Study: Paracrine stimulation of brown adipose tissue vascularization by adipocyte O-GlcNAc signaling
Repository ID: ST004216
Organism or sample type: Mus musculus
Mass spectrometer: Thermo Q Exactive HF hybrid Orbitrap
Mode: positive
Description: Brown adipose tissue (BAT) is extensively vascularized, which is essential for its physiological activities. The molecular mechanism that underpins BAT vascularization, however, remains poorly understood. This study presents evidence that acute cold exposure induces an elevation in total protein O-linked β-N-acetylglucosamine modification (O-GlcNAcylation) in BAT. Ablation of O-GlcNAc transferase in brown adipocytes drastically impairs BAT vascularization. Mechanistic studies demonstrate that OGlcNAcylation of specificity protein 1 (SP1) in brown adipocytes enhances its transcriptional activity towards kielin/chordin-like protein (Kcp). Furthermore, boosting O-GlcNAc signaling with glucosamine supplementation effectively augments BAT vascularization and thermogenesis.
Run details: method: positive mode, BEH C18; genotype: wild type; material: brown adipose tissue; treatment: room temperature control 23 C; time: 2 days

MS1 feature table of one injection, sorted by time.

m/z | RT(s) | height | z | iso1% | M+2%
172.1334 | 262 | 3.0e5 | - | - | -
84.9598 | 263 | 3.0e6 | - | - | -
149.9612 | 263 | 2.4e6 | - | - | -
388.2542 | 263 | 3.2e5 | - | - | -
143.9592 | 263 | 1.9e6 | - | - | -
116.9861 | 263 | 1.6e6 | - | - | -
165.0888 | 263 | 6.8e5 | - | - | -
143.1069 | 263 | 5.7e5 | - | - | -
73.0649 | 264 | 3.1e6 | - | - | -
262.1187 | 264 | 8.7e5 | 1 | 14 | -
271.1488 | 264 | 2.9e5 | - | - | -
245.1861 | 265 | 7.3e5 | 1 | 14 | -
194.1178 | 265 | 3.9e5 | - | - | -
125.9864 | 265 | 3.9e5 | - | - | -
245.1286 | 265 | 3.8e5 | - | - | -
118.0864 | 268 | 3.1e6 | - | - | -
73.0649 | 269 | 3.0e6 | - | - | -
141.0888 | 269 | 4.7e5 | - | - | -
73.0649 | 271 | 3.3e6 | - | - | -
132.9584 | 271 | 2.3e6 | - | - | -
84.9598 | 271 | 3.1e6 | - | - | -
143.9592 | 271 | 1.9e6 | - | - | -
116.9861 | 271 | 1.7e6 | - | - | -
125.9864 | 271 | 3.5e5 | - | - | -
118.0864 | 272 | 3.0e6 | - | - | -
332.2179 | 274 | 3.1e5 | - | - | -
116.9860 | 274 | 1.6e6 | - | - | -
141.9588 | 275 | 4.5e6 | - | - | -
143.9592 | 275 | 1.8e6 | - | - | -
279.1703 | 275 | 3.0e5 | - | - | -
84.9598 | 275 | 2.9e6 | - | - | -
432.2804 | 275 | 2.9e5 | 1 | 18 | -
141.9588 | 277 | 4.5e6 | - | - | -
160.1334 | 277 | 5.1e5 | - | - | -
132.9584 | 278 | 2.3e6 | - | - | -
118.0864 | 279 | 3.1e6 | - | - | -
161.9698 | 279 | 9.6e5 | - | - | -
198.1280 | 280 | 4.4e5 | 1 | 14 | -
87.0806 | 280 | 2.2e6 | - | - | -
211.1443 | 280 | 3.3e5 | - | - | -
143.9592 | 281 | 1.9e6 | - | - | -
316.2118 | 281 | 3.9e5 | 1 | 19 | -
84.9598 | 281 | 3.3e6 | - | - | -
73.0649 | 281 | 3.1e6 | - | - | -
239.0891 | 281 | 1.5e6 | 1 | 11 | -
172.1334 | 281 | 8.4e5 | - | - | -
217.1073 | 282 | 2.3e6 | 1 | 12 | -
234.1337 | 282 | 3.8e5 | - | - | -
173.0811 | 282 | 2.8e5 | - | - | -
170.1178 | 283 | 1.4e6 | 1 | 9 | -
188.1284 | 283 | 6.2e5 | 1 | 10 | -
196.0032 | 283 | 5.3e5 | - | - | -
210.1103 | 283 | 5.0e5 | 1 | 9 | -
141.9588 | 284 | 4.4e6 | - | - | -
172.1334 | 284 | 4.3e6 | 1 | 12 | -
73.0649 | 284 | 3.1e6 | - | - | -
132.9584 | 284 | 2.4e6 | - | - | -
104.9635 | 284 | 1.3e6 | - | - | -
125.9864 | 284 | 3.9e5 | - | - | -
155.1068 | 285 | 6.8e5 | 1 | 9 | -
279.1702 | 285 | 5.2e5 | 1 | 14 | -
109.1013 | 286 | 1.2e6 | 1 | 9 | -
226.1415 | 286 | 1.1e6 | 1 | 12 | -
194.1154 | 286 | 2.1e6 | 1 | 11 | -
217.1912 | 286 | 3.7e5 | 1 | 11 | -
73.0649 | 287 | 3.1e6 | - | - | -
143.1069 | 288 | 3.5e5 | - | - | -
129.0548 | 289 | 3.9e5 | - | - | -
279.1703 | 289 | 2.8e5 | - | - | -
73.0649 | 290 | 3.0e6 | - | - | -
183.0630 | 290 | 4.8e5 | - | - | -
84.9598 | 290 | 3.2e6 | - | - | -
471.2816 | 292 | 2.0e6 | 1 | 24 | 4
141.9588 | 292 | 4.1e6 | - | - | -
118.0864 | 292 | 2.9e6 | - | - | -
132.9584 | 292 | 2.3e6 | - | - | -
143.9592 | 294 | 1.8e6 | - | - | -
141.9588 | 295 | 4.3e6 | - | - | -
84.9598 | 295 | 3.3e6 | - | - | -
262.0744 | 296 | 3.9e6 | 1 | 10 | 4
284.0563 | 296 | 1.5e6 | 1 | 9 | 4
73.0649 | 296 | 3.1e6 | - | - | -
125.9864 | 297 | 3.5e5 | - | - | -
141.9588 | 299 | 4.3e6 | - | - | -
73.0649 | 299 | 3.3e6 | - | - | -
132.9584 | 299 | 2.5e6 | - | - | -
143.9592 | 299 | 1.8e6 | - | - | -
84.9598 | 299 | 3.5e6 | - | - | -
143.9592 | 303 | 1.8e6 | - | - | -
184.1335 | 303 | 4.3e5 | 1 | 12 | -
206.1154 | 303 | 2.9e5 | - | - | -
168.0081 | 304 | 1.3e6 | - | - | -
109.1014 | 304 | 5.6e5 | 1 | 8 | -
84.9598 | 304 | 3.5e6 | - | - | -
174.1127 | 304 | 8.3e5 | 1 | 9 | -
118.0864 | 305 | 3.1e6 | - | - | -
87.0806 | 305 | 2.6e6 | - | - | -
132.9584 | 305 | 2.5e6 | - | - | -
125.0391 | 305 | 8.9e5 | - | - | -
134.9966 | 305 | 5.7e5 | - | - | -
125.9864 | 305 | 3.9e5 | - | - | -
186.1127 | 306 | 3.0e5 | - | - | -
186.1491 | 306 | 1.5e6 | 1 | 10 | -
208.1310 | 306 | 6.9e5 | - | - | -
84.9598 | 307 | 3.5e6 | - | - | -
204.1233 | 309 | 4.2e5 | - | - | -
118.0864 | 310 | 3.0e6 | - | - | -
143.9592 | 310 | 1.8e6 | - | - | -
73.0649 | 311 | 3.2e6 | - | - | -
179.1230 | 311 | 8.6e5 | 1 | 12 | -
165.1073 | 311 | 8.2e5 | 1 | 11 | -
91.0391 | 312 | 1.6e6 | - | - | -
160.0759 | 313 | 4.4e5 | 1 | 12 | -
131.0858 | 313 | 3.1e5 | - | - | -
174.0916 | 314 | 4.7e5 | 1 | 13 | -
132.9584 | 315 | 2.6e6 | - | - | -
87.0806 | 315 | 2.4e6 | - | - | -
143.9592 | 315 | 1.8e6 | - | - | -
125.9864 | 315 | 4.1e5 | - | - | -
73.0649 | 316 | 3.2e6 | - | - | -
84.9598 | 316 | 3.7e6 | - | - | -
194.1178 | 316 | 4.2e5 | 1 | 23 | -
91.0391 | 318 | 1.5e6 | - | - | -
118.0864 | 320 | 3.1e6 | - | - | -
73.0649 | 321 | 3.3e6 | - | - | -
132.9584 | 321 | 2.7e6 | - | - | -
116.9860 | 321 | 2.3e6 | - | - | -
127.1118 | 321 | 1.3e6 | - | - | -
245.0472 | 322 | 3.4e6 | 1 | 9 | 60
229.0749 | 322 | 3.4e6 | 1 | 9 | -
311.2192 | 322 | 2.3e6 | 1 | 16 | -
276.0655 | 322 | 2.3e6 | 1 | 10 | -
143.9592 | 322 | 2.0e6 | - | - | -
151.1307 | 322 | 1.8e6 | 1 | 9 | -
249.0430 | 322 | 8.6e5 | 1 | 10 | 16
342.1487 | 322 | 8.2e5 | - | - | -
244.0503 | 322 | 6.8e5 | - | - | -
262.0499 | 322 | 6.6e5 | - | - | -
213.0974 | 322 | 6.4e5 | - | - | -
247.0854 | 322 | 4.8e5 | - | - | -
183.0785 | 322 | 4.4e5 | - | - | -
295.2455 | 322 | 3.4e5 | - | - | -
81.0700 | 322 | 3.4e5 | - | - | -
373.1897 | 322 | 3.3e5 | - | - | -
190.1804 | 322 | 2.8e5 | - | - | -
141.9588 | 323 | 4.3e6 | - | - | -
73.0649 | 323 | 3.7e6 | - | - | -
229.1412 | 323 | 3.4e6 | - | - | -
132.9584 | 323 | 2.7e6 | - | - | -
91.0391 | 323 | 1.6e6 | 1 | 5 | -
244.0394 | 323 | 1.4e6 | 1 | 9 | -
107.0857 | 323 | 6.2e5 | - | - | -
262.0863 | 323 | 3.6e5 | - | - | -
117.9713 | 323 | 2.8e5 | - | - | -
131.9506 | 323 | 1.3e6 | - | - | -
149.9976 | 323 | 1.2e6 | - | - | -
229.1412 | 325 | 3.9e6 | - | - | -
73.0649 | 325 | 3.5e6 | - | - | -
155.1068 | 326 | 7.6e5 | - | - | -
134.9966 | 326 | 6.2e5 | - | - | -
195.0995 | 326 | 5.1e5 | - | - | -
167.1047 | 326 | 1.6e6 | - | - | -
141.9588 | 328 | 4.1e6 | - | - | -
73.0649 | 328 | 3.5e6 | - | - | -
132.9584 | 328 | 2.7e6 | - | - | -
172.9772 | 328 | 1.3e6 | 1 | 4 | -
84.9598 | 328 | 4.0e6 | - | - | -
229.1412 | 329 | 4.7e6 | - | - | -
143.9592 | 329 | 1.8e6 | - | - | -
252.2170 | 330 | 4.7e5 | - | - | -
186.1491 | 331 | 4.8e5 | 1 | 10 | -
197.0788 | 331 | 2.9e5 | - | - | -
91.0391 | 331 | 1.6e6 | - | - | -
121.0649 | 332 | 4.5e5 | 1 | 7 | -
119.0493 | 332 | 4.4e5 | - | - | -
201.0889 | 332 | 3.1e5 | - | - | -
149.9612 | 333 | 1.5e6 | - | - | -
125.0963 | 333 | 5.2e5 | 1 | 9 | -
141.9588 | 335 | 4.0e6 | - | - | -
103.0755 | 335 | 1.5e6 | - | - | -
185.1151 | 335 | 8.4e5 | 1 | 8 | -
163.1331 | 335 | 5.3e5 | 1 | 8 | -
132.9584 | 335 | 2.7e6 | - | - | -
224.1283 | 335 | 3.2e5 | - | - | -
125.9864 | 336 | 4.1e5 | - | - | -
188.1648 | 336 | 2.9e5 | - | - | -
336.1666 | 336 | 2.8e5 | - | - | -
91.0391 | 336 | 1.6e6 | - | - | -
134.9966 | 336 | 6.4e5 | - | - | -
153.0912 | 336 | 3.2e5 | - | - | -
141.9588 | 338 | 4.0e6 | - | - | -
197.1151 | 338 | 7.4e5 | 1 | 10 | -
220.1368 | 338 | 4.2e5 | - | - | -
102.9478 | 338 | 2.8e5 | - | - | -
229.1412 | 338 | 2.8e6 | - | - | -
103.0755 | 338 | 1.5e6 | - | - | -
243.0876 | 339 | 2.7e6 | 1 | 18 | -
73.0649 | 339 | 3.4e6 | - | - | -
265.0696 | 339 | 1.2e6 | 1 | 13 | -
262.2377 | 340 | 4.7e5 | - | - | -
118.0864 | 341 | 3.0e6 | - | - | -
171.1494 | 341 | 1.3e6 | 1 | 9 | -
488.7651 | 341 | 4.8e5 | 2 | 31 | -
488.5143 | 341 | 4.0e5 | 2 | 86 | -
84.9598 | 342 | 4.1e6 | - | - | -
251.0079 | 342 | 3.7e5 | - | - | -
266.9802 | 342 | 3.2e5 | - | - | -
167.0557 | 342 | 3.9e5 | - | - | -
184.0823 | 342 | 3.7e5 | - | - | -
203.0532 | 342 | 3.1e5 | - | - | -
181.0713 | 343 | 2.3e6 | 1 | 6 | 7
189.0376 | 343 | 2.0e6 | 1 | 5 | 8
149.0451 | 343 | 1.0e6 | - | - | -
73.0649 | 344 | 3.7e6 | - | - | -
132.9585 | 344 | 2.9e6 | - | - | -
87.0806 | 344 | 2.4e6 | - | - | -
91.0391 | 344 | 1.7e6 | - | - | -
195.0871 | 344 | 7.5e5 | 1 | 6 | 6
119.9870 | 344 | 5.1e5 | - | - | -
88.9685 | 344 | 4.4e5 | - | - | -
136.9897 | 344 | 2.9e5 | - | - | -
201.1125 | 345 | 2.5e6 | 1 | 10 | -
223.0943 | 345 | 2.1e6 | 1 | 10 | -
198.1492 | 345 | 1.2e6 | 1 | 10 | -
218.1389 | 345 | 1.0e6 | - | - | -
220.1311 | 345 | 7.3e5 | 1 | 13 | -
211.0944 | 345 | 4.4e5 | - | - | -
141.9588 | 345 | 4.1e6 | - | - | -
84.9598 | 347 | 4.2e6 | - | - | -
134.9966 | 347 | 6.3e5 | - | - | -
200.1648 | 347 | 8.3e5 | - | - | -
222.1466 | 347 | 3.6e5 | - | - | -
163.0391 | 348 | 8.1e5 | 1 | 20 | -
132.9584 | 350 | 2.8e6 | - | - | -
87.0806 | 350 | 2.3e6 | - | - | -
163.0392 | 350 | 1.9e6 | 1 | 9 | -
217.0473 | 350 | 8.3e5 | 1 | 10 | -
134.9966 | 350 | 6.1e5 | - | - | -
195.0655 | 350 | 3.6e5 | - | - | -
84.9598 | 350 | 4.2e6 | - | - | -
73.0649 | 350 | 3.5e6 | - | - | -
163.0755 | 351 | 2.7e6 | 1 | 11 | -
169.1201 | 351 | 9.1e5 | - | - | -
185.0576 | 351 | 7.0e5 | 1 | 10 | -
145.0650 | 351 | 4.2e5 | - | - | -
188.1284 | 353 | 3.9e5 | - | - | -
141.9588 | 353 | 3.9e6 | - | - | -
229.1412 | 353 | 2.3e6 | - | - | -
132.9584 | 354 | 2.9e6 | - | - | -
87.0806 | 354 | 2.5e6 | - | - | -
143.9592 | 354 | 1.7e6 | - | - | -
73.0649 | 354 | 3.6e6 | - | - | -
84.9598 | 355 | 4.4e6 | - | - | -
224.1283 | 355 | 3.2e5 | - | - | -
134.9966 | 356 | 6.9e5 | - | - | -
84.9598 | 359 | 4.4e6 | - | - | -
172.1334 | 359 | 7.3e5 | 1 | 12 | -
240.1571 | 359 | 5.9e5 | 1 | 12 | -
186.1491 | 359 | 5.1e5 | 1 | 11 | -
182.0238 | 360 | 3.3e5 | - | - | -
134.9966 | 361 | 7.1e5 | - | - | -
84.9598 | 362 | 4.4e6 | - | - | -
143.9592 | 362 | 1.7e6 | - | - | -
118.0864 | 362 | 2.9e6 | - | - | -
141.9588 | 364 | 3.8e6 | - | - | -
132.9584 | 364 | 2.9e6 | 1 | 3 | -
143.9592 | 364 | 1.7e6 | - | - | -
175.0756 | 364 | 4.9e5 | 1 | 13 | -
73.0649 | 365 | 3.5e6 | - | - | -
116.9861 | 365 | 3.1e6 | - | - | -
118.0864 | 365 | 3.0e6 | - | - | -
198.1492 | 366 | 5.3e5 | - | - | -
236.1678 | 367 | 8.8e5 | 1 | 11 | -
161.0939 | 367 | 1.8e6 | 1 | 10 | -
200.1648 | 369 | 1.4e6 | 1 | 10 | -
222.1466 | 369 | 4.7e5 | 1 | 13 | -
254.1727 | 370 | 3.4e5 | - | - | -
73.0649 | 370 | 3.6e6 | - | - | -
134.9966 | 370 | 7.2e5 | - | - | -
87.0806 | 371 | 2.5e6 | - | - | -
91.0391 | 372 | 1.7e6 | - | - | -
84.9598 | 373 | 4.6e6 | - | - | -
141.9588 | 373 | 3.7e6 | - | - | -
202.1804 | 374 | 5.5e5 | - | - | -
152.9694 | 375 | 7.1e5 | - | - | -
265.0354 | 375 | 2.8e5 | - | - | -
84.9597 | 376 | 4.7e6 | - | - | -
118.0864 | 376 | 2.8e6 | - | - | -
150.9690 | 376 | 1.1e6 | - | - | -
225.0430 | 376 | 4.6e5 | - | - | -
207.1358 | 376 | 4.2e5 | - | - | -
209.1174 | 376 | 4.1e5 | - | - | -
167.1432 | 376 | 3.8e5 | - | - | -
185.1538 | 376 | 3.4e5 | - | - | -
73.0649 | 377 | 3.6e6 | - | - | -
134.9966 | 377 | 7.7e5 | - | - | -
331.2167 | 377 | 7.4e5 | 1 | 22 | -
415.2947 | 377 | 4.7e5 | 1 | 29 | -
143.9592 | 378 | 1.7e6 | - | - | -
119.0857 | 379 | 3.3e6 | 1 | 12 | -
219.1745 | 379 | 3.0e6 | 1 | 14 | -
116.9860 | 380 | 3.5e6 | - | - | -
155.1068 | 380 | 4.9e5 | - | - | -
132.9584 | 381 | 2.9e6 | - | - | -
229.1411 | 381 | 2.1e6 | - | - | -
141.9588 | 381 | 3.8e6 | - | - | -
212.1647 | 381 | 8.8e5 | - | - | -
234.1466 | 381 | 4.8e5 | - | - | -
125.9864 | 383 | 4.3e5 | - | - | -
179.1068 | 383 | 3.4e5 | - | - | -
214.1804 | 384 | 1.4e6 | 1 | 11 | -
236.1622 | 384 | 6.0e5 | - | - | -
84.9598 | 384 | 4.7e6 | - | - | -
237.1098 | 384 | 3.4e5 | - | - | -
215.1280 | 384 | 2.8e5 | - | - | -
256.0403 | 387 | 1.7e6 | 1 | 12 | 5
234.0584 | 387 | 1.6e6 | 1 | 14 | 5
93.0574 | 387 | 1.2e6 | 1 | 6 | -
251.0849 | 387 | 3.7e5 | - | - | -
84.9598 | 387 | 4.9e6 | - | - | -
141.9588 | 387 | 3.7e6 | - | - | -
132.9584 | 387 | 3.0e6 | - | - | -
209.1174 | 387 | 2.8e6 | 1 | 13 | -
231.0993 | 387 | 1.3e6 | 1 | 14 | -
135.0806 | 387 | 7.6e5 | 1 | 11 | -
218.1752 | 387 | 3.0e5 | - | - | -
118.0864 | 388 | 2.7e6 | - | - | -
117.0911 | 388 | 1.1e6 | 1 | 7 | -
134.9966 | 388 | 8.1e5 | - | - | -
164.9846 | 388 | 6.4e5 | - | - | -
91.0391 | 388 | 1.7e6 | - | - | -
278.0630 | 388 | 5.3e5 | - | - | -
168.9805 | 388 | 3.6e5 | - | - | -
73.0649 | 389 | 3.7e6 | - | - | -
87.0805 | 389 | 2.5e6 | - | - | -
143.9592 | 389 | 1.7e6 | - | - | -
175.1150 | 389 | 3.0e5 | - | - | -
143.1432 | 390 | 1.0e6 | 1 | 8 | -
167.1620 | 390 | 6.6e5 | - | - | -
245.1061 | 390 | 3.6e5 | - | - | -
86.9529 | 390 | 3.5e5 | - | - | -
84.9598 | 391 | 4.9e6 | - | - | -
229.1411 | 391 | 2.3e6 | - | - | -
84.9598 | 393 | 4.9e6 | - | - | -
154.9648 | 393 | 3.0e5 | - | - | -
181.0860 | 393 | 3.7e5 | - | - | -
134.9965 | 394 | 8.2e5 | - | - | -
125.9864 | 395 | 4.4e5 | - | - | -
141.9587 | 396 | 3.4e6 | - | - | -
132.9584 | 396 | 2.9e6 | 1 | 3 | -
106.9639 | 396 | 5.0e5 | - | - | -
73.0649 | 397 | 3.5e6 | - | - | -
159.1170 | 397 | 3.8e5 | - | - | -
163.9767 | 397 | 4.8e6 | - | - | -
177.0912 | 397 | 5.0e5 | - | - | -
102.9704 | 397 | 4.9e5 | - | - | -
225.1098 | 397 | 4.6e5 | - | - | -
203.1280 | 397 | 3.3e5 | - | - | -
118.0863 | 398 | 2.6e6 | - | - | -
134.9966 | 398 | 8.4e5 | - | - | -
163.0755 | 398 | 5.1e5 | - | - | -
125.9864 | 398 | 4.8e5 | - | - | -
261.1096 | 398 | 3.7e5 | - | - | -
212.1647 | 399 | 5.8e5 | - | - | -
230.1751 | 399 | 4.7e5 | - | - | -
104.9483 | 399 | 2.9e5 | - | - | -
73.0649 | 401 | 3.6e6 | - | - | -
118.0863 | 401 | 2.7e6 | - | - | -
241.1410 | 402 | 3.4e5 | - | - | -
132.9584 | 403 | 2.9e6 | - | - | -
214.1802 | 403 | 2.8e6 | 1 | 13 | -
134.9966 | 403 | 8.5e5 | - | - | -
241.1798 | 403 | 2.8e5 | - | - | -
166.9851 | 403 | 8.4e5 | - | - | -
236.1621 | 403 | 8.3e5 | 1 | 14 | -
268.1881 | 403 | 8.1e5 | 1 | 14 | -
399.1776 | 403 | 3.7e5 | 1 | 23 | -
377.1956 | 403 | 3.3e5 | 1 | 22 | -
209.1174 | 404 | 6.0e5 | 1 | 14 | -
163.0755 | 404 | 3.4e6 | 1 | 10 | -
118.9791 | 404 | 1.1e6 | - | - | -
132.9584 | 405 | 3.0e6 | - | - | -
144.1384 | 405 | 1.3e6 | 1 | 8 | -
125.9863 | 405 | 5.1e5 | - | - | -
136.9543 | 405 | 4.7e5 | - | - | -
73.0649 | 406 | 3.8e6 | - | - | -
141.9587 | 406 | 3.7e6 | - | - | -
149.0963 | 406 | 2.7e6 | 1 | 11 | -
91.0390 | 406 | 1.8e6 | - | - | -
337.1980 | 406 | 1.2e6 | 1 | 17 | -
189.0888 | 406 | 3.1e5 | - | - | -
191.1068 | 406 | 4.0e5 | - | - | -
107.0856 | 407 | 1.1e6 | 1 | 9 | -
248.1678 | 407 | 4.0e5 | - | - | -
216.1959 | 407 | 1.3e6 | 1 | 11 | -
238.1777 | 407 | 6.2e5 | 1 | 11 | -
176.9847 | 407 | 6.1e5 | - | - | -
290.2687 | 407 | 4.1e5 | - | - | -
134.9965 | 409 | 8.1e5 | - | - | -
73.0649 | 410 | 3.7e6 | - | - | -
